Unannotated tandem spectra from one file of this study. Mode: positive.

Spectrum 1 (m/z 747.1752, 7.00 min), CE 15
intense, above 50% of base peak: [198.059]
faint, below 15%: [98.116 125.102 178.227 198.037 215.068 215.750 229.864 466.961 479.180 499.861 550.042 606.234 630.856 640.433 714.192 719.103]

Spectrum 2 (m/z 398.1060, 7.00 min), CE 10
intense, above 50% of base peak: [398.106]
faint, below 15%: [222.074]

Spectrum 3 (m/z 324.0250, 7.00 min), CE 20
intense, above 50% of base peak: [266.020 324.026]
moderate, 15-50%: [178.003 196.014 222.030 236.045 278.099]
faint, below 15%: [133.977 151.039 221.994 234.073 238.038 248.014 256.050 257.009 261.123 264.019 277.096 280.035 280.075 282.029 300.039]

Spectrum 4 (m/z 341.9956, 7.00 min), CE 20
intense, above 50% of base peak: [257.033 336.990]
moderate, 15-50%: [318.979]
faint, below 15%: [156.077 164.071 165.074 166.086 166.123 239.023 255.018 275.044 280.050 300.970]

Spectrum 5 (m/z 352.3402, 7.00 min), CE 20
intense, above 50% of base peak: [329.324]
moderate, 15-50%: [75.026 91.058 93.037 114.067 352.340]
faint, below 15%: [73.047 77.042 87.062 105.073 111.117 119.089 125.133 133.104 145.104 147.120 161.136 189.167 217.198 245.230 283.898 311.314]

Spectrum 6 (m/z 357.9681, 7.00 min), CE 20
intense, above 50% of base peak: [236.985 334.953]
moderate, 15-50%: [254.995 316.943]
faint, below 15%: [86.981 151.832 164.071 165.075 182.081 182.838 227.001 252.980 253.999 260.001 270.991 273.007 277.996 278.014 283.241 289.001 334.929 352.964]

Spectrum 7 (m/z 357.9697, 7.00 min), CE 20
intense, above 50% of base peak: [236.985 334.953]
moderate, 15-50%: [182.081 254.995 316.942 352.963]
faint, below 15%: [85.970 164.071 184.961 223.981 230.916 241.999 245.080 248.122 252.979 260.000 270.990 273.007 289.053 333.817 357.970]

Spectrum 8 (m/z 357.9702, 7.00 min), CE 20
intense, above 50% of base peak: [236.985 334.953]
moderate, 15-50%: [182.082 254.996 316.942 352.964]
faint, below 15%: [67.899 78.939 80.978 114.982 118.006 120.862 128.070 138.093 164.071 252.981 257.960 273.007 340.142 352.880]

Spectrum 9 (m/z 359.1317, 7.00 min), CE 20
intense, above 50% of base peak: [183.099]
moderate, 15-50%: [359.132]
faint, below 15%: [84.081 104.992 114.066 118.971 165.092 183.003 183.063 221.003 239.014 279.182 290.034 308.045 337.072]

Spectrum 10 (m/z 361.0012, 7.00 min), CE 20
intense, above 50% of base peak: [318.980]
moderate, 15-50%: [239.023 336.991]
faint, below 15%: [61.040 93.070 167.107 185.021 185.081 196.097 213.048 245.090 246.094 257.033 257.994 281.010 281.045 299.056 300.970 332.995 338.059 349.375 361.002]

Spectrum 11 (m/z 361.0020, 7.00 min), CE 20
intense, above 50% of base peak: [318.979]
moderate, 15-50%: [239.023 257.993 336.990]
faint, below 15%: [185.021 196.097 221.012 257.033 281.009 281.045 299.056 300.969 319.983 332.996 337.950 361.001]

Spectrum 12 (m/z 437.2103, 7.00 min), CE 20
intense, above 50% of base peak: [306.112 437.208]
moderate, 15-50%: [185.093 205.065 336.159]
faint, below 15%: [61.040 86.060 100.904 169.200 194.002 197.074 202.952 233.009 243.079 261.073 261.090 273.763 279.030 288.102 298.177 316.188 348.160]

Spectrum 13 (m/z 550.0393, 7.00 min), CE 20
intense, above 50% of base peak: [288.021 306.032]
moderate, 15-50%: [470.079]
faint, below 15%: [56.923 69.066 76.969 83.875 88.970 192.773 262.042 279.086 291.932 325.107 327.049 338.406 388.845 427.859 431.058 478.264 524.875 539.286 550.034]

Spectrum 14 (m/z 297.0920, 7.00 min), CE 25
intense, above 50% of base peak: [297.092]
faint, below 15%: [62.981 87.043 89.059 103.038 121.085 131.070 132.044 133.085 136.061 170.044 191.118 192.121 195.060 200.107 207.122 232.928 253.128 254.150 257.100 277.086 280.064]

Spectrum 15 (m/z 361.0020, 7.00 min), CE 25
intense, above 50% of base peak: [239.023 318.980]
moderate, 15-50%: [257.033 257.994 300.969 336.990]
faint, below 15%: [84.081 114.066 178.225 185.021 185.081 196.097 213.048 214.052 221.012 223.108 237.007 240.018 245.090 246.093 281.011 281.044]

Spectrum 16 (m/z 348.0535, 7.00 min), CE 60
intense, above 50% of base peak: [56.965]
moderate, 15-50%: [176.989 195.000]
faint, below 15%: [56.049 142.018 143.001 143.820 149.047 158.979 160.028 161.012 185.018 186.176 213.010 216.960 295.945]

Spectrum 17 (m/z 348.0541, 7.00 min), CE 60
intense, above 50% of base peak: [56.965]
moderate, 15-50%: [160.028 176.990 195.000 213.011]
faint, below 15%: [74.975 85.028 91.054 110.071 124.087 142.017 149.047 161.012 164.070 178.039 179.023]

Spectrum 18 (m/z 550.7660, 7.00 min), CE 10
intense, above 50% of base peak: [550.765]
moderate, 15-50%: [442.230 513.249]
faint, below 15%: [80.975 126.147 178.227 189.087 207.789 217.082 272.161 350.226 441.028 442.729 443.230 448.134 463.716 464.215 482.186 499.251 499.753 513.752 541.761]

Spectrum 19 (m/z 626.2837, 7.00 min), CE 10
intense, above 50% of base peak: [626.284]
faint, below 15%: [101.009 135.914 178.081 207.774 383.194 429.996 487.590 507.325 528.263 529.209 544.960 565.238]

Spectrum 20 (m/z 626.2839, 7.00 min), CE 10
intense, above 50% of base peak: [626.283]
faint, below 15%: [66.088 80.905 89.997 98.872 144.070 151.116 154.946 184.102 218.122 238.062 288.306 320.755 368.986 450.050]

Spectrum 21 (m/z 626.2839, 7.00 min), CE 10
intense, above 50% of base peak: [626.283]
faint, below 15%: [53.970 75.920 87.002 107.040 108.023 155.057 178.226 326.788 335.114 409.775 416.366 443.995 476.802 536.428 553.263 568.753]

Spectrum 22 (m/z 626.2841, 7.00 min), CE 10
intense, above 50% of base peak: [626.283]
faint, below 15%: [51.907 55.008 57.925 60.978 67.933 67.975 102.134 150.957 175.873 190.092 193.863 195.821 244.727 389.824 494.880 510.193 553.261 560.025 596.356]

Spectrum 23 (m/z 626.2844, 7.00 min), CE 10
intense, above 50% of base peak: [626.284]
faint, below 15%: [53.895 74.106 91.012 110.930 139.898 166.947 170.195 250.165 269.982 382.429 424.984 436.116 487.819 520.721 581.298]

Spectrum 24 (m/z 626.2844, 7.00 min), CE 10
intense, above 50% of base peak: [626.284]
faint, below 15%: [281.909 310.003 350.392 364.248 476.551 542.565 553.262 608.188]

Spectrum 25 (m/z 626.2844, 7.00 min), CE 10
intense, above 50% of base peak: [626.284]
faint, below 15%: [90.913 105.878 117.089 188.197 200.972 217.799 373.405 379.700 471.112 502.039 561.095 606.104]

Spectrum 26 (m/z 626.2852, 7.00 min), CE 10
intense, above 50% of base peak: [626.285]
faint, below 15%: [106.909 107.887 150.015 175.056 256.259 280.749 295.990 325.657 360.999 398.080 402.041 429.523 529.045 590.967]

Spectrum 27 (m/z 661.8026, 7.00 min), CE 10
intense, above 50% of base peak: [661.802]
faint, below 15%: [100.131 109.978 154.145 193.774 231.958 241.005 277.129 446.054 448.008 524.179 551.900 624.116]

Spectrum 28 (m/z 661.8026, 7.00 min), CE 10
intense, above 50% of base peak: [661.802]
faint, below 15%: [100.126 104.862 120.049 163.133 178.227 221.916 223.888 254.809 259.260 419.834 434.709 515.960 517.981 568.695 571.567 575.278 585.038 585.131 594.943 623.013 631.802]

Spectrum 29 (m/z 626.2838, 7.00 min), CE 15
intense, above 50% of base peak: [626.283]
faint, below 15%: [96.083 117.893 136.132 159.835 233.085 272.135 286.139 303.272 306.033 345.428 383.192 393.894 450.052 496.158 517.794 522.727 553.262 578.377 591.239 598.071 602.128]

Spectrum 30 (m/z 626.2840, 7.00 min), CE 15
intense, above 50% of base peak: [626.283]
faint, below 15%: [103.047 222.281 266.853 275.884 277.192 286.140 288.022 298.942 325.684 325.975 355.112 383.193 396.770 450.053 544.185 553.261 610.599]

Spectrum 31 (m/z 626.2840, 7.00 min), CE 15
intense, above 50% of base peak: [626.284]
faint, below 15%: [50.954 64.085 98.035 177.229 258.980 268.128 286.140 288.021 306.032 383.192 414.234 450.052 451.086 457.727 464.054 540.748 549.942 553.260 563.494 568.752 585.406]

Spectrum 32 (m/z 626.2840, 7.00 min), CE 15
intense, above 50% of base peak: [626.283]
faint, below 15%: [65.083 116.070 139.098 168.179 178.224 190.769 217.167 234.014 238.735 269.267 286.139 324.047 326.247 338.961 383.192 395.249 441.421 450.053 483.717 553.260 575.143]

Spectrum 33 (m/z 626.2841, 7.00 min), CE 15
intense, above 50% of base peak: [626.284]
faint, below 15%: [58.919 114.951 120.858 159.965 203.993 217.858 244.207 278.296 286.140 288.914 334.961 335.177 339.313 383.193 417.807 437.794 443.018 450.053 553.262 553.467]

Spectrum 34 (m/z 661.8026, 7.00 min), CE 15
intense, above 50% of base peak: [661.801]
moderate, 15-50%: [187.107]
faint, below 15%: [109.934 115.895 133.875 147.968 148.112 189.871 239.970 317.940 343.019 357.176 624.300 659.581]

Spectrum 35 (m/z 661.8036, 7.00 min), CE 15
intense, above 50% of base peak: [661.802]
faint, below 15%: [50.000 58.951 66.033 110.124 133.150 135.878 160.813 187.107 206.042 209.115 235.800 357.176 397.047 397.993 454.231 483.717 553.175 645.601 655.838]

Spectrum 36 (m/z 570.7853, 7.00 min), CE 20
intense, above 50% of base peak: [228.134 457.222]
moderate, 15-50%: [86.097 457.725]
faint, below 15%: [75.005 88.122 109.132 116.918 144.991 183.113 200.140 211.108 213.087 286.981 308.747 342.808 351.183 358.766 378.328 395.097 448.711 570.782]

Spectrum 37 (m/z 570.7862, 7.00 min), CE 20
intense, above 50% of base peak: [228.134 457.222]
moderate, 15-50%: [86.097 457.724]
faint, below 15%: [63.065 159.890 164.071 178.229 211.108 213.087 228.002 298.707 332.184 351.183 381.936 389.123 424.053 429.153 457.183 497.236 515.039 570.785]

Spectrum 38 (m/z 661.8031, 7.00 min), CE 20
intense, above 50% of base peak: [187.108 661.802]
moderate, 15-50%: [357.177 454.231 624.301]
faint, below 15%: [51.038 70.065 157.097 178.228 185.092 277.130 280.258 301.079 318.040 340.044 367.983 455.232 483.718 484.217 540.242 553.636 588.355]

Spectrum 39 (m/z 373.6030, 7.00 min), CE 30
intense, above 50% of base peak: [197.081]
moderate, 15-50%: [86.097]
faint, below 15%: [114.066 179.118 180.102 197.129 198.084 198.113 252.087]

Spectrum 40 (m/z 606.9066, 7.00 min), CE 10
intense, above 50% of base peak: [606.906]
faint, below 15%: [178.227 197.947 237.094 271.833 319.080 320.734 344.078 350.732 361.730 434.967 522.577 547.906 549.344 549.890 566.117 574.394 600.900 601.237]

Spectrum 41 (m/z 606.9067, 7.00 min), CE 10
intense, above 50% of base peak: [606.905]
faint, below 15%: [72.069 80.004 178.228 347.906 350.295 381.315 464.336 534.167 601.897]

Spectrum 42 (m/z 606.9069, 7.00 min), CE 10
intense, above 50% of base peak: [606.906]
faint, below 15%: [56.908 119.882 132.084 262.292 278.010 290.187 316.995 471.310 472.687 473.426 546.818]

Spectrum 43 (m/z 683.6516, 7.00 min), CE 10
intense, above 50% of base peak: [683.651]
faint, below 15%: [175.930 178.225 196.045 212.949 269.786 308.209 362.733 387.136 491.578 625.314 661.955]

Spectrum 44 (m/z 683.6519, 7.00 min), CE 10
intense, above 50% of base peak: [683.651]
faint, below 15%: [52.042 64.973 119.935 149.024 178.227 264.172 267.838 273.284 307.060 318.047 329.120 470.148 471.858 484.214 489.707 515.670 554.173 566.308 571.427 601.776]

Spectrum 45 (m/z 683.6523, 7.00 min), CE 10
intense, above 50% of base peak: [683.652]
moderate, 15-50%: [178.227]
faint, below 15%: [51.931 156.827 212.912 244.186 301.893 347.186 444.874 468.349 485.665 488.590 490.459 611.682]

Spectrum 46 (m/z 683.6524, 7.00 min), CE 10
intense, above 50% of base peak: [683.652]
faint, below 15%: [56.052 109.009 337.754 400.290 424.474 540.653 586.915]

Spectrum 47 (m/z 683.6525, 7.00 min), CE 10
intense, above 50% of base peak: [683.652]
faint, below 15%: [81.883 86.988 110.843 188.921 299.347 309.052 320.186 329.942 352.036 385.708 388.069 431.339 440.654 458.852 478.170 494.987 514.535 558.459 601.043]

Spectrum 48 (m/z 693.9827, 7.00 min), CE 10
intense, above 50% of base peak: [315.130]
moderate, 15-50%: [244.093 693.983]
faint, below 15%: [187.071 270.109 287.135 316.133 384.039 399.690 400.191 556.234 589.276 589.608 589.948 607.237 607.637]

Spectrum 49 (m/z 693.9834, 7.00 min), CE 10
intense, above 50% of base peak: [315.131]
moderate, 15-50%: [399.692 693.984]
faint, below 15%: [56.023 151.867 166.829 219.273 226.171 235.148 244.093 249.087 316.134 398.181 493.226 509.241 527.506 537.352 589.278 613.279]

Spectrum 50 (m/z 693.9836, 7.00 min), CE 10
intense, above 50% of base peak: [315.131]
moderate, 15-50%: [244.093 693.983]
faint, below 15%: [67.955 166.870 186.216 187.072 188.013 206.097 287.135 316.134 340.880 399.690 400.193 418.895 493.141 567.289 576.680 587.908 589.277 589.609 643.244]

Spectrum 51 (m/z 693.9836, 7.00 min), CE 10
intense, above 50% of base peak: [315.130]
moderate, 15-50%: [244.093 693.982]
faint, below 15%: [187.072 245.096 287.135 316.134 399.691 400.193 556.239 589.276 589.942]

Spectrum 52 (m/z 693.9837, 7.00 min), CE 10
intense, above 50% of base peak: [315.130]
moderate, 15-50%: [244.093 693.983]
faint, below 15%: [187.072 287.136 316.134 399.691 400.194 589.278 589.943]

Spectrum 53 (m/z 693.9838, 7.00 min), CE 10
intense, above 50% of base peak: [315.130]
moderate, 15-50%: [244.093 693.982]
faint, below 15%: [96.975 187.072 287.136 316.134 321.702 326.651 357.709 399.692 400.193 428.085 446.827 465.975 480.519 487.999 550.845 589.276 589.612 590.241 622.111]

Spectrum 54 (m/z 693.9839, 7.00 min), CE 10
intense, above 50% of base peak: [315.131]
moderate, 15-50%: [693.983]
faint, below 15%: [91.885 125.106 244.093 287.136 290.245 315.152 315.787 316.133 330.706 330.844 341.229 399.692 400.192 464.331 531.696 548.597 558.238 564.405 606.903 631.968]

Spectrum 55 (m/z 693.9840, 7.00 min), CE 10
intense, above 50% of base peak: [315.130]
moderate, 15-50%: [244.093 693.982]
faint, below 15%: [126.853 187.072 287.135 316.134 380.139 399.691 400.193 589.275 589.610]

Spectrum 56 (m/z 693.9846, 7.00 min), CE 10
intense, above 50% of base peak: [315.131]
moderate, 15-50%: [244.093 399.691 693.984]
faint, below 15%: [83.958 187.072 200.956 265.824 270.107 287.136 292.724 316.134 333.723 400.192 400.415 428.178 462.117 466.172 514.940 561.004 589.277 589.611]

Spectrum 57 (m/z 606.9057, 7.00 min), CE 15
intense, above 50% of base peak: [606.906]
moderate, 15-50%: [201.124 600.903]
faint, below 15%: [51.014 73.047 100.959 120.065 130.937 139.887 157.083 229.119 368.773 413.651 413.682 528.350 562.899 565.024 567.899 601.235 601.566 601.902]

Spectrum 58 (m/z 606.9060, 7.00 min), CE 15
intense, above 50% of base peak: [606.905]
moderate, 15-50%: [201.124]
faint, below 15%: [55.902 120.065 159.018 178.227 179.803 213.133 229.119 306.219 306.986 322.961 340.190 385.014 405.733 526.994 568.897 570.934 600.902 601.233 601.570]

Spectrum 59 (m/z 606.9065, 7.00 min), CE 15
intense, above 50% of base peak: [201.124 606.906]
moderate, 15-50%: [229.118 600.905 601.237]
faint, below 15%: [50.014 120.065 120.898 121.074 141.109 142.824 162.174 198.190 201.189 202.128 353.982 356.884 419.251 437.789 447.456 601.569 601.901]

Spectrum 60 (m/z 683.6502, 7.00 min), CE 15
intense, above 50% of base peak: [683.650]
faint, below 15%: [144.076 154.089 172.072 175.122 247.928 290.733 303.993 423.329 427.220 430.172 450.903 468.362 540.084 621.901]

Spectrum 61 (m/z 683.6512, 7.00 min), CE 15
intense, above 50% of base peak: [683.651]
faint, below 15%: [70.968 91.060 95.026 108.856 137.919 178.226 182.907 196.060 272.983 300.877 303.993 310.973 324.378 459.301 501.703 506.320]

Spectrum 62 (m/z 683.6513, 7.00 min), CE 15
intense, above 50% of base peak: [683.651]
moderate, 15-50%: [178.226]
faint, below 15%: [59.024 124.098 201.040 236.201 287.012 306.305 326.773 360.128 387.028 401.960 619.984 667.828]

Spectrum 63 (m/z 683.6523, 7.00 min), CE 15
intense, above 50% of base peak: [683.652]
faint, below 15%: [70.973 116.916 161.074 262.304 313.001 345.077 392.284 402.127 510.905 556.453 597.373 644.074 677.975]

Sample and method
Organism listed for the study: Homo sapiens
Study: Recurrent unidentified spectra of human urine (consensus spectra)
